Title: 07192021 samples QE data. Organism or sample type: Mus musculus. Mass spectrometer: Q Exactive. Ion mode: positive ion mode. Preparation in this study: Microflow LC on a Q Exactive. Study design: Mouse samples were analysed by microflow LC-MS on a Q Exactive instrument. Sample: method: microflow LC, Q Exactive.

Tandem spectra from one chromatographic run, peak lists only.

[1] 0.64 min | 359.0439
359.044	100.0,
301.036	6.9,
287.059	16.3,
269.049	51.9,
257.049	7.6,
255.033	7.4,
204.025	11.5,
199.991	16.9,
80.948	7.0,
62.982	10.5

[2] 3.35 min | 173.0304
150.014	100.0,
149.941	4.0,
132.004	39.7,
131.930	2.4,
122.019	55.2,
104.009	2.7,
99.003	8.6

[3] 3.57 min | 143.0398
120.024	11.4,
88.023	38.7,
79.018	100.0,
70.013	27.4,
56.965	8.9

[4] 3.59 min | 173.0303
150.014	100.0,
149.941	3.0,
132.004	42.4,
131.930	2.6,
122.019	56.2,
109.102	2.1,
104.009	2.4,
99.003	8.6

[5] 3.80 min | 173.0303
150.014	100.0,
149.941	2.7,
145.076	3.8,
136.070	5.1,
132.004	41.2,
122.019	58.1,
104.009	2.8,
99.003	9.2,
72.081	3.8,
56.965	2.9

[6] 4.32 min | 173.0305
150.014	100.0,
132.004	44.1,
122.019	59.7,
104.009	2.6,
99.003	8.5

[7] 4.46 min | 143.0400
120.024	7.0,
88.023	35.1,
79.018	100.0,
70.013	31.1,
56.965	8.4

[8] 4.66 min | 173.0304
150.014	100.0,
132.004	42.7,
122.019	60.8,
104.009	2.9,
99.003	9.9

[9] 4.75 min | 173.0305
150.014	100.0,
132.004	43.1,
122.019	57.1,
104.009	2.6,
99.003	8.2

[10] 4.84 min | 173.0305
173.031	2.2,
150.014	100.0,
132.004	41.4,
122.019	58.6,
104.008	2.5,
99.003	9.0,
97.008	2.0

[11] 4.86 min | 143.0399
120.024	6.2,
88.023	36.6,
79.018	100.0,
70.013	30.6,
61.008	2.3,
56.965	9.0

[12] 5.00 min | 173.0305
150.014	100.0,
132.004	41.6,
122.019	57.8,
104.009	3.8,
99.003	8.9

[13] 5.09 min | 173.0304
150.014	100.0,
132.004	41.5,
122.019	55.0,
104.009	2.3,
99.003	8.5

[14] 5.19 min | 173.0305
173.031	2.4,
150.014	100.0,
132.004	40.4,
122.019	58.8,
104.009	2.9,
99.003	8.0

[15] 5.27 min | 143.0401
120.024	5.1,
88.023	33.6,
79.018	100.0,
70.013	32.0,
61.008	2.4,
56.965	8.8

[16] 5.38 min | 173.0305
173.031	2.8,
150.015	100.0,
132.004	44.2,
122.019	59.1,
104.009	2.5,
99.003	7.9

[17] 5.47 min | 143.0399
120.024	4.9,
88.023	31.2,
79.018	100.0,
70.013	30.9,
61.008	2.7,
56.965	8.9

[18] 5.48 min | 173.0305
173.030	2.7,
150.014	100.0,
132.004	41.9,
122.019	56.1,
104.008	2.3,
99.003	7.9

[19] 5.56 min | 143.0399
120.024	4.6,
88.023	33.8,
79.018	100.0,
70.013	35.3,
61.008	2.7,
56.965	8.0

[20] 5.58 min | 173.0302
173.030	2.6,
150.014	100.0,
132.004	42.2,
122.019	57.2,
104.009	2.6,
99.003	8.6

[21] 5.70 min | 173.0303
173.030	2.6,
150.014	100.0,
132.004	41.0,
122.019	58.7,
104.009	2.7,
99.003	8.9

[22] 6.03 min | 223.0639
223.064	46.6,
209.012	4.8,
199.997	100.0,
194.992	9.2,
181.986	17.1,
176.981	95.6,
158.971	9.6,
149.024	17.9,
123.081	4.6,
93.070	5.9

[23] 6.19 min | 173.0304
173.030	3.8,
150.014	100.0,
132.004	41.4,
122.019	57.7,
104.009	2.4,
99.003	7.9

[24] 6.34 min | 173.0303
173.031	2.8,
150.014	100.0,
132.004	41.0,
122.019	59.5,
104.009	2.8,
99.003	8.6

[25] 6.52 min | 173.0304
173.031	2.9,
150.014	100.0,
132.004	41.1,
122.019	55.8,
104.009	2.3,
99.003	8.7

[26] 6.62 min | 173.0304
173.030	3.4,
150.014	100.0,
132.004	45.1,
122.019	59.3,
104.009	2.4,
99.003	9.6

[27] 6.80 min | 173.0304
173.031	2.9,
150.014	100.0,
132.004	42.1,
122.019	57.0,
104.009	3.1,
99.003	8.9

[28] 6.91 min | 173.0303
173.031	3.3,
150.014	100.0,
132.004	44.8,
122.019	62.9,
104.009	3.0,
99.003	8.8

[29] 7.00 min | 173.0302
173.030	3.1,
150.014	100.0,
132.004	41.0,
122.019	62.1,
104.009	3.0,
99.003	9.8

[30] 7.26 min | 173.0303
173.030	3.4,
150.014	100.0,
132.004	40.9,
122.019	58.1,
104.009	2.8,
99.003	8.9

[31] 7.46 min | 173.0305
173.031	3.4,
150.014	100.0,
132.004	44.3,
122.019	60.8,
104.009	2.7,
99.003	8.6

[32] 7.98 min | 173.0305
173.030	3.9,
150.014	100.0,
132.004	39.9,
122.019	58.0,
104.009	2.6,
99.003	8.7

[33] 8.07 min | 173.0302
173.030	3.9,
150.014	100.0,
132.004	40.7,
122.019	54.2,
104.009	3.3,
99.003	8.5

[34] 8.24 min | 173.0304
173.030	3.4,
150.014	100.0,
132.004	41.9,
122.019	60.5,
104.009	3.0,
99.003	8.7

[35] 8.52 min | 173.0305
173.031	4.0,
150.014	100.0,
145.036	2.0,
132.004	44.1,
122.019	57.7,
104.009	2.5,
99.003	8.5

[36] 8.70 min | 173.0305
173.031	4.0,
150.014	100.0,
132.004	42.3,
122.019	61.4,
104.009	2.7,
99.003	9.2,
97.008	2.2

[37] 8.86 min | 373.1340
373.136	11.5,
368.128	10.4,
350.117	48.4,
335.095	10.2,
332.108	46.8,
308.071	13.9,
304.114	14.5,
288.082	11.6,
284.267	100.0,
283.264	22.7

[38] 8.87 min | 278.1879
278.188	31.1,
263.165	100.0,
236.939	7.0,
231.934	4.1,
219.176	4.5,
213.923	29.6,
189.092	3.2,
183.913	4.1,
147.081	5.8,
57.071	4.6

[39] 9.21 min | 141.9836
141.984	6.9,
125.061	6.0,
118.968	100.0,
101.060	6.4,
100.957	22.7,
59.977	4.8,
59.931	13.2

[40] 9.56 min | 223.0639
223.064	16.8,
199.997	20.5,
181.986	3.6,
176.981	15.7,
158.972	9.7,
149.024	100.0,
140.962	8.7,
112.967	8.6,
109.101	3.7,
57.070	9.5

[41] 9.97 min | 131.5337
116.972	4.4,
115.964	47.5,
113.964	4.8,
111.020	15.0,
106.015	2.8,
98.961	2.1,
97.010	53.4,
88.004	100.0,
87.004	6.1,
78.999	4.4

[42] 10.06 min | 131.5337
116.972	4.8,
115.964	48.6,
113.964	5.8,
111.020	14.4,
100.014	2.8,
98.962	2.8,
97.010	58.5,
88.004	100.0,
87.005	3.1,
78.999	4.6

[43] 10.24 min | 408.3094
266.173	23.3,
250.178	89.3,
221.175	24.4,
178.121	14.2,
164.105	12.9,
150.089	11.1,
136.074	11.0,
108.043	10.0,
94.027	29.9,
81.019	100.0

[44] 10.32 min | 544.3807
243.087	11.3,
225.076	100.0,
207.065	27.0,
197.081	7.4,
189.055	8.0,
179.070	13.6,
161.060	13.2,
151.076	7.4,
133.065	10.7,
71.086	3.9

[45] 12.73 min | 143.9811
143.981	2.4,
120.965	19.9,
102.954	4.7,
91.028	15.9,
89.021	4.5,
88.023	49.7,
80.016	8.2,
79.018	100.0,
70.013	27.3,
56.965	12.4

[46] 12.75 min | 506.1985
465.173	18.9,
460.168	81.5,
442.157	100.0,
302.154	13.6,
274.124	16.9,
260.107	32.9,
247.099	15.6,
246.092	16.3,
205.053	13.6,
191.037	28.6

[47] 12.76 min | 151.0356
131.974	24.2,
128.019	47.4,
113.964	85.5,
112.967	17.0,
110.020	18.7,
100.024	22.0,
98.014	29.8,
96.009	9.7,
87.004	100.0,
77.999	11.8

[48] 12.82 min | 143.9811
120.965	2.8,
100.033	3.7,
91.028	12.7,
89.021	2.7,
88.023	35.5,
80.016	7.8,
79.018	100.0,
71.011	2.7,
70.013	32.8,
56.965	14.0

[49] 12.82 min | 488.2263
457.868	4.5,
442.195	13.2,
437.190	17.5,
424.184	6.9,
419.178	100.0,
401.168	59.5,
383.159	5.3,
365.150	5.3,
271.988	4.5,
62.995	4.0

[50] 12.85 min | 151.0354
131.974	26.0,
128.019	77.1,
113.964	86.6,
110.020	16.3,
110.009	15.2,
105.003	12.8,
100.024	34.0,
98.014	16.0,
87.004	100.0,
77.999	13.1

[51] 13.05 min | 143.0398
120.024	2.3,
88.023	14.1,
79.018	100.0,
70.013	54.5,
61.008	6.3,
56.965	8.5

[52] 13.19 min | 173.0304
173.031	3.0,
150.014	100.0,
149.941	3.4,
132.004	39.6,
122.019	57.8,
104.009	2.6,
99.003	8.6

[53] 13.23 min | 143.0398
120.024	4.5,
88.023	25.1,
79.018	100.0,
70.013	40.7,
61.008	3.9,
56.965	8.8

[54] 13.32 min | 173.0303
173.031	2.2,
150.014	100.0,
149.941	3.9,
132.004	40.3,
131.930	2.4,
122.019	59.3,
104.009	2.9,
99.003	9.1

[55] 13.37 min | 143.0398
120.024	9.5,
88.023	33.0,
79.018	100.0,
70.013	32.0,
61.008	2.3,
56.965	8.0

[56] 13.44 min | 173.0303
150.014	100.0,
149.941	4.1,
132.004	41.6,
131.930	2.5,
122.019	58.0,
104.009	3.1,
99.003	8.6

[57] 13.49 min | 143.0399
120.024	15.4,
102.013	3.1,
97.008	2.3,
88.023	39.3,
79.018	100.0,
70.013	29.0,
56.965	8.1

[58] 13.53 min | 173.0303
150.014	100.0,
149.979	2.2,
149.941	4.4,
132.004	41.9,
131.930	3.1,
122.019	58.1,
113.964	2.2,
104.009	2.5,
99.003	8.3

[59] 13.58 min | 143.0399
120.024	17.9,
102.013	3.2,
97.008	2.9,
88.023	42.3,
79.018	100.0,
70.013	28.6,
56.965	8.4

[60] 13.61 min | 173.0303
150.014	100.0,
149.981	2.5,
149.941	4.4,
132.004	42.3,
131.930	3.0,
130.967	2.2,
122.019	58.3,
113.964	2.5,
104.009	2.2,
99.003	7.5

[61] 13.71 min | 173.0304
150.014	100.0,
149.981	2.3,
149.941	5.3,
132.004	40.6,
131.930	2.7,
122.019	55.7,
113.964	2.3,
104.009	2.1,
99.003	7.6

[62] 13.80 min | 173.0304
150.014	100.0,
149.979	2.1,
149.941	4.9,
132.004	40.6,
131.930	2.6,
122.019	56.2,
113.964	2.1,
104.008	2.2,
99.003	8.2,
90.903	2.1

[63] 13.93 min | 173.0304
150.014	100.0,
149.981	2.6,
149.941	5.9,
132.004	43.6,
131.930	3.4,
122.019	61.9,
113.964	2.8,
104.009	3.1,
99.003	8.5,
90.903	2.4

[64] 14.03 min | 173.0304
150.014	100.0,
149.981	2.9,
149.941	6.8,
132.004	45.3,
131.930	3.7,
122.019	59.6,
113.964	2.1,
104.009	2.8,
99.003	7.8,
90.903	2.1

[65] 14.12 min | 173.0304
150.014	100.0,
149.979	2.7,
149.941	5.5,
132.004	43.4,
131.930	3.8,
122.019	57.8,
113.964	2.6,
104.008	3.0,
99.003	8.8,
90.903	2.6
